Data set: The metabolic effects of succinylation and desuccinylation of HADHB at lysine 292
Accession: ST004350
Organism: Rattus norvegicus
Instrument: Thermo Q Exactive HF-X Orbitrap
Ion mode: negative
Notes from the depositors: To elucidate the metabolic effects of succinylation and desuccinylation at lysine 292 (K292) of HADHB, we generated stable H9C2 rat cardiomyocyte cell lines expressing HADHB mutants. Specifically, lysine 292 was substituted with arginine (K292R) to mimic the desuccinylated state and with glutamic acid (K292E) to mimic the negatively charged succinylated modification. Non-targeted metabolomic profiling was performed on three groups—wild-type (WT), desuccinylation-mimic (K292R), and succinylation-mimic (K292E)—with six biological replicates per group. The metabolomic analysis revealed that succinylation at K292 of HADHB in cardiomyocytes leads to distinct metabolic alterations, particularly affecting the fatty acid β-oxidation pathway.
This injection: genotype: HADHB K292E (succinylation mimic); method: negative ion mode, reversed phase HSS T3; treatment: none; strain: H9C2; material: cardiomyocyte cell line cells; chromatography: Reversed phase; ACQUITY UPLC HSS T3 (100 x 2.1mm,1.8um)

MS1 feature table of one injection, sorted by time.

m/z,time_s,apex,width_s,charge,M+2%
320.2692,487,8.5e5,6,-,-
406.2674,487,4.9e5,5,-,-
174.0401,487,4.5e5,10,-,-
572.4840,488,1.0e6,19,-,-
659.4481,488,9.3e5,5,-,-
418.2775,488,7.2e5,3,-,-
355.1567,488,5.9e5,7,-,-
365.3043,488,5.3e5,6,-,-
703.4769,488,5.0e5,3,-,-
511.4691,488,5.8e6,8,1,8
420.2240,488,2.4e6,11,1,-
400.2510,488,8.8e5,5,-,-
384.2932,488,8.2e5,4,1,-
291.2096,488,6.1e5,9,-,-
544.4496,488,5.3e5,6,-,-
335.2261,488,5.0e5,14,-,-
760.5228,489,7.2e5,22,-,-
558.4618,489,6.4e5,8,-,-
794.4982,489,6.3e5,9,-,-
87.0023,489,5.6e5,4,-,-
743.4846,489,5.0e5,15,1,-
349.2488,489,4.6e5,6,-,-
312.2720,490,8.0e5,5,-,-
736.5261,490,4.8e5,11,-,-
699.5183,491,4.6e5,12,-,-
323.2579,492,4.4e6,5,1,-
613.5428,492,1.1e6,4,-,-
762.5037,492,6.0e5,6,1,-
421.3684,493,1.1e6,6,1,-
351.2882,494,5.4e6,4,1,-
766.5425,494,3.0e6,15,1,27
307.2995,494,3.0e6,4,1,-
720.4952,494,2.7e6,19,1,-
418.3253,494,2.5e6,5,1,-
700.5285,494,2.2e6,18,1,-
742.5389,494,2.1e6,19,1,-
639.5567,494,1.9e6,4,1,-
775.5423,494,1.9e6,20,-,-
464.3132,494,1.7e6,21,-,-
716.5254,494,1.5e6,17,1,14
736.5345,494,1.1e6,18,1,-
790.5371,494,1.1e6,23,-,-
777.5646,494,9.8e5,19,1,27
760.5323,494,8.0e5,5,-,-
339.2884,494,8.0e5,5,-,-
480.3097,494,5.4e5,22,-,-
674.5089,494,5.3e5,15,1,-
387.2675,494,4.9e5,4,-,-
80.2790,494,4.6e5,18,-,-
740.5221,494,4.6e5,14,1,-
372.2756,495,1.6e6,12,1,-
627.5585,495,1.4e6,4,-,-
726.5440,495,1.3e6,19,1,-
792.5579,495,8.4e5,19,-,-
698.5156,495,7.3e5,18,-,-
762.5149,495,7.2e5,4,1,106
788.5225,495,5.8e5,19,1,-
791.5507,495,5.4e5,11,-,-
90.0085,496,3.7e6,3,-,-
157.0512,496,2.6e6,3,-,-
130.0400,496,2.5e6,3,-,-
703.2166,496,2.4e6,4,-,-
118.0397,496,2.2e6,3,-,-
172.0619,496,2.1e6,3,-,-
116.0241,496,1.6e6,3,-,-
213.0889,496,1.4e6,2,-,-
186.0772,496,1.4e6,3,-,-
92.0242,496,1.3e6,4,-,-
120.0557,496,1.2e6,3,-,-
705.2222,496,1.1e6,4,1,-
704.2284,496,9.0e5,5,-,-
158.0458,496,8.5e5,3,-,-
184.0623,496,8.1e5,5,-,-
225.0886,496,7.7e5,3,-,-
155.0350,496,7.5e5,3,-,-
108.0193,496,7.2e5,5,-,-
196.0618,496,6.6e5,3,-,-
169.0510,496,5.1e5,2,-,-
333.2790,497,9.2e5,5,1,-
296.2595,498,5.8e5,5,-,-
427.2984,498,4.4e6,6,1,8
776.5530,499,1.8e6,20,-,-
734.5136,499,4.6e5,19,-,-
338.2512,500,1.7e6,5,1,-
425.2012,500,9.5e5,5,1,-
147.0836,500,6.7e5,5,-,-
307.2647,500,5.3e5,8,1,-
600.5142,502,1.9e6,11,1,40
84.0078,502,3.1e6,3,-,-
83.0237,503,2.8e6,4,-,-
89.0232,503,2.3e6,6,-,-
300.2354,503,4.9e5,6,-,-
92.9999,505,1.6e6,3,-,-
91.0208,505,5.2e6,5,-,-
314.0775,505,5.1e6,3,-,-
315.0742,505,2.6e6,3,1,-
149.0085,505,2.2e6,5,-,-
240.0594,505,1.7e6,14,-,-
645.1322,505,1.3e6,3,-,-
166.0398,505,1.0e6,5,-,-
167.0369,505,1.0e6,5,-,-
570.4665,505,9.9e5,8,-,-
241.0548,505,9.3e5,7,-,-
298.0469,505,9.0e5,5,-,-
647.1248,505,8.6e5,2,1,-
646.1271,505,7.3e5,3,-,-
762.5139,505,5.4e5,5,-,-
225.0615,505,4.8e5,6,-,-
478.3221,505,4.7e5,24,-,-
119.0337,506,4.6e6,3,-,-
350.3049,506,8.5e5,5,-,-
374.0441,506,5.1e5,22,-,-
396.3121,506,4.7e5,7,-,-
157.0512,507,4.7e6,4,-,-
184.0621,507,1.4e6,4,-,-
130.0400,508,5.4e6,4,1,-
90.0086,508,3.8e6,3,-,-
118.0397,508,3.4e6,3,-,-
116.0241,508,2.2e6,3,-,-
213.0887,508,1.9e6,4,-,-
91.0288,508,1.6e6,4,-,-
89.0135,508,9.2e5,4,-,-
155.0350,508,9.0e5,3,-,-
323.2582,508,1.8e6,5,1,-
356.2635,509,4.0e6,10,1,-
427.2983,509,3.6e6,7,1,-
351.2882,509,2.4e6,4,1,-
307.2994,509,1.2e6,4,-,-
341.2697,509,1.2e6,5,1,-
269.2137,509,8.4e5,13,-,-
396.3457,509,5.7e5,5,-,-
530.3483,509,5.4e5,17,-,-
369.3358,509,5.1e5,4,-,-
430.2802,509,4.5e5,3,-,-
489.2777,510,4.1e6,27,1,5
394.2776,510,2.0e6,5,-,-
627.5583,510,1.3e6,4,-,-
396.2779,510,8.6e5,4,-,-
237.0893,512,1.5e6,8,-,-
211.0727,512,1.3e6,14,-,-
116.0241,512,3.5e6,8,-,-
155.0350,512,1.4e6,14,-,-
89.0135,512,1.3e6,5,-,-
106.0311,512,1.1e6,5,-,-
112.0505,512,1.0e6,5,-,-
182.0456,512,9.2e5,8,-,-
170.0460,512,7.9e5,14,-,-
101.0232,512,7.2e5,15,-,-
134.0591,512,6.7e5,6,-,-
171.1016,512,6.5e5,7,-,-
115.0291,512,5.7e5,6,-,-
129.0185,512,5.5e5,10,-,-
106.0538,512,5.4e5,5,-,-
226.0836,512,4.9e5,11,-,-
157.1220,512,4.8e5,6,-,-
181.0507,512,4.6e5,6,-,-
97.0033,512,4.5e5,10,-,-
297.2783,513,2.6e6,5,1,-
421.3683,513,6.6e5,9,-,-
183.0037,514,7.2e5,17,-,-
195.0665,514,4.5e5,14,-,-
120.0552,515,5.4e6,8,1,-
147.0666,515,4.3e6,8,-,-
89.0234,515,4.3e6,12,-,-
92.0242,515,4.1e6,7,-,-
124.0505,515,3.3e6,7,-,-
91.0291,515,3.1e6,8,-,-
213.0887,515,3.0e6,14,-,-
225.0884,515,2.5e6,14,-,-
205.0727,515,2.4e6,8,-,-
144.0559,515,1.8e6,11,-,-
105.0445,515,1.7e6,13,-,-
107.0242,515,1.7e6,7,-,-
188.0935,515,1.5e6,13,-,-
104.0245,515,1.5e6,6,-,-
146.0713,515,1.3e6,13,-,-
141.0157,515,1.1e6,14,-,-
311.2938,515,9.9e5,6,-,-
142.0400,515,9.2e5,14,-,-
120.0192,515,9.0e5,6,-,-
134.0714,515,8.6e5,6,-,-
156.0555,515,7.9e5,14,-,-
123.0554,515,6.9e5,5,-,-
171.1376,515,6.6e5,7,-,-
178.0611,515,6.4e5,6,-,-
188.0568,515,5.9e5,6,-,-
95.0240,515,5.9e5,6,-,-
425.2014,515,5.8e5,3,-,-
238.0836,515,5.4e5,7,-,-
146.0468,515,5.3e5,6,-,-
82.0286,515,5.3e5,7,-,-
96.0081,515,5.1e5,13,-,-
164.0452,515,5.0e5,7,-,-
278.1153,515,4.6e5,5,-,-
233.1536,515,4.6e5,11,-,-
250.1440,515,5.5e5,11,-,-
299.2411,515,4.8e5,4,-,-
266.1157,516,9.2e5,14,-,-
201.0885,516,7.4e5,6,-,-
134.8935,517,4.0e6,16,-,-
183.0664,517,1.2e6,14,-,-
384.2577,517,1.1e6,14,-,-
406.2435,517,1.1e6,9,-,-
301.0158,517,8.8e5,12,-,-
367.3213,517,7.8e5,5,-,-
423.3841,517,5.7e5,4,-,-
679.5004,517,5.2e5,7,-,-
509.4568,517,5.0e5,22,-,-
383.1896,518,2.3e6,4,1,-
284.2525,518,2.1e6,6,-,-
418.2979,518,8.8e5,13,-,-
365.3055,518,6.8e5,9,-,-
135.8937,518,5.2e5,12,-,-
386.2913,518,5.2e5,15,-,-
446.3768,518,3.2e6,4,1,-
724.5202,518,1.7e6,6,-,-
776.5525,518,1.4e6,8,-,-
136.8908,518,1.3e6,15,-,-
495.3510,518,1.3e6,4,-,-
337.2747,518,1.1e6,11,-,-
338.2511,518,5.9e5,6,-,-
284.5172,518,5.3e5,7,-,-
146.9958,518,5.3e5,11,-,-
87.0023,518,4.7e5,8,-,-
843.5133,518,4.7e5,4,-,-
377.2811,519,2.1e6,4,-,-
343.2845,519,1.7e6,8,-,-
574.4503,519,9.9e5,14,-,-
135.9696,519,9.7e5,16,-,-
529.3924,519,6.8e5,8,-,-
798.5303,519,5.4e5,5,-,-
84.0078,520,4.2e6,3,-,-
198.0779,520,3.0e6,13,-,-
184.0622,520,2.2e6,14,-,-
348.3005,520,2.0e6,6,-,-
148.0509,520,1.8e6,11,-,-
108.0192,520,1.6e6,14,-,-
210.0775,520,1.6e6,14,-,-
174.0772,520,1.4e6,11,-,-
200.0929,520,1.4e6,14,-,-
227.1044,520,1.3e6,11,-,-
175.0613,520,1.3e6,11,-,-
239.1044,520,1.2e6,14,-,-
148.0615,520,1.1e6,13,-,-
187.0611,520,1.0e6,12,-,-
160.0619,520,9.7e5,13,-,-
264.0997,520,8.2e5,14,-,-
251.1043,520,8.2e5,13,-,-
187.0731,520,8.2e5,13,-,-
202.0721,520,8.1e5,9,-,-
327.2891,520,7.6e5,6,-,-
214.0726,520,7.3e5,12,-,-
379.2784,520,7.1e5,3,-,-
158.0714,520,7.1e5,8,-,-
189.0776,520,6.9e5,11,-,-
557.4215,520,6.3e5,8,-,-
158.0351,520,5.8e5,8,-,-
224.0935,520,5.8e5,15,-,-
431.1504,520,5.4e5,17,-,-
174.0222,520,5.1e5,8,-,-
110.0348,520,5.1e5,13,-,-
370.2410,520,5.0e5,5,-,-
197.0825,520,4.9e5,13,-,-
162.0772,520,4.9e5,11,-,-
203.0559,520,4.6e5,12,-,-
174.0405,520,4.5e5,11,-,-
121.0506,521,3.9e6,6,-,-
326.2518,521,1.0e6,6,-,-
625.5783,521,9.9e5,3,-,-
795.1496,521,6.5e5,7,1,-
133.0131,521,6.2e5,26,-,-
150.0660,521,5.9e5,13,-,-
133.0507,523,5.9e6,5,-,-
186.0772,523,5.0e6,5,-,-
118.0397,523,5.0e6,5,-,-
172.0619,523,4.9e6,5,-,-
132.0555,523,4.4e6,5,-,-
171.0666,523,4.3e6,5,-,-
92.0242,523,4.1e6,5,-,-
120.0552,523,4.0e6,5,-,-
147.0666,523,3.7e6,5,-,-
159.0663,523,3.7e6,6,-,-
134.0348,523,3.0e6,5,-,-
109.0395,523,2.6e6,5,-,-
205.0726,523,2.5e6,6,-,-
124.0505,523,2.0e6,5,-,-
163.0615,523,2.0e6,17,-,-
158.0459,523,2.0e6,6,-,-
122.0346,523,1.8e6,14,-,-
161.0824,523,1.5e6,11,-,-
252.0999,523,1.5e6,5,-,-
104.0243,523,1.5e6,4,-,-
93.0082,523,1.4e6,13,-,-
196.0617,523,1.4e6,14,-,-
212.0938,523,1.4e6,13,-,-
169.0510,523,1.2e6,11,-,-
173.0461,523,1.0e6,13,-,-
136.0505,523,9.8e5,13,-,-
149.0460,523,9.2e5,13,-,-
199.0726,523,8.6e5,13,-,-
132.0384,523,8.4e5,4,-,-
223.0721,523,8.1e5,11,-,-
188.0565,523,7.3e5,4,-,-
132.0189,523,6.7e5,14,-,-
150.0296,523,5.5e5,14,-,-
162.0660,523,5.5e5,14,-,-
182.9879,524,1.9e6,7,-,-
297.2787,524,5.1e6,3,-,-
421.3683,524,4.9e6,3,-,-
379.3199,524,4.8e6,3,1,-
745.5003,524,4.5e6,4,-,-
819.5136,524,4.4e6,4,1,-
295.2632,524,4.2e6,3,-,-
297.0468,524,3.9e6,4,-,-
287.9932,524,3.4e6,3,-,-
771.5130,524,3.0e6,4,-,-
311.2955,524,3.0e6,3,-,-
299.0250,524,2.9e6,3,-,-
297.2422,524,2.8e6,13,-,-
795.5125,524,2.4e6,12,1,-
371.0637,524,1.8e6,4,-,-
797.5255,524,1.6e6,3,-,-
769.5022,524,1.5e6,4,-,-
760.5184,524,1.3e6,6,-,-
770.4981,524,1.3e6,3,-,-
225.0248,524,1.1e6,4,-,-
817.5024,524,1.0e6,5,-,-
241.0560,524,8.6e5,5,-,-
166.0391,524,4.6e5,5,-,-
883.5310,525,5.3e6,3,1,-
127.0003,525,5.3e6,3,-,-
724.5292,525,3.8e6,4,1,-
772.5243,525,3.6e6,5,-,-
720.4954,525,3.3e6,5,1,-
118.9681,525,3.1e6,2,-,-
701.5283,525,2.4e6,5,-,-
881.5183,525,2.3e6,4,-,-
726.5436,525,2.0e6,5,1,-
241.0715,525,1.9e6,2,-,-
702.5364,525,1.9e6,4,-,-
703.5470,525,1.4e6,4,-,-
698.5157,525,1.2e6,5,-,-
774.5446,526,6.0e6,8,-,-
316.9778,526,6.0e6,4,-,-
317.9761,526,4.6e6,2,-,-
500.2759,526,4.5e6,5,1,-
742.5398,526,3.9e6,7,1,-
457.2265,526,3.5e6,2,-,-
283.0278,526,3.3e6,2,-,-
134.8641,526,3.1e6,9,-,-
764.5352,526,2.2e6,7,1,-
775.5385,526,2.1e6,7,-,-
389.2888,526,2.1e6,11,-,-
318.9740,526,2.0e6,2,-,-
313.9817,526,1.9e6,2,-,-
843.5932,526,1.8e6,5,-,-
762.5149,526,1.5e6,8,-,-
136.8616,526,1.4e6,8,-,-
293.1782,526,1.3e6,5,-,-
719.4890,526,1.2e6,4,-,-
461.2218,526,1.2e6,4,-,-
835.5359,526,6.1e5,4,-,-
83.1696,526,5.7e5,5,-,-
816.5768,527,5.0e6,5,1,-
410.9339,527,4.8e6,2,-,-
210.9273,527,4.4e6,30,-,-
408.9387,527,4.3e6,2,-,-
582.3750,527,4.2e6,5,1,-
766.5416,527,4.2e6,8,1,-
459.2274,527,3.7e6,4,-,-
716.5247,527,3.3e6,7,1,-
776.5611,527,3.3e6,7,1,57
840.5768,527,3.2e6,5,-,-
412.9305,527,3.1e6,2,-,-
249.9775,527,2.9e6,6,-,-
132.8665,527,2.8e6,10,-,-
744.5522,527,2.3e6,6,-,-
700.5306,527,2.2e6,7,-,-
868.6114,527,2.0e6,7,-,-
211.9283,527,1.8e6,3,-,-
767.5363,527,1.8e6,8,-,-
736.5273,527,1.5e6,7,-,-
390.9636,527,1.4e6,4,-,-
279.2318,527,1.3e6,15,1,-
362.2367,527,1.3e6,4,-,-
188.9843,527,1.3e6,3,-,-
297.1522,527,1.3e6,4,-,-
847.6178,527,1.2e6,5,-,-
390.2677,527,1.2e6,7,-,-
805.5774,527,1.0e6,5,1,-
789.5349,527,8.2e5,5,-,-
850.5927,527,8.2e5,4,-,-
303.2319,527,5.7e5,14,-,-
145.0604,527,4.9e5,9,-,-
243.0610,527,2.2e6,17,-,-
866.5934,527,1.9e6,5,1,-
789.6066,527,1.9e6,5,-,-
687.5373,527,1.9e6,8,1,-
417.3212,527,1.6e6,14,-,-
151.0248,527,1.6e6,14,-,-
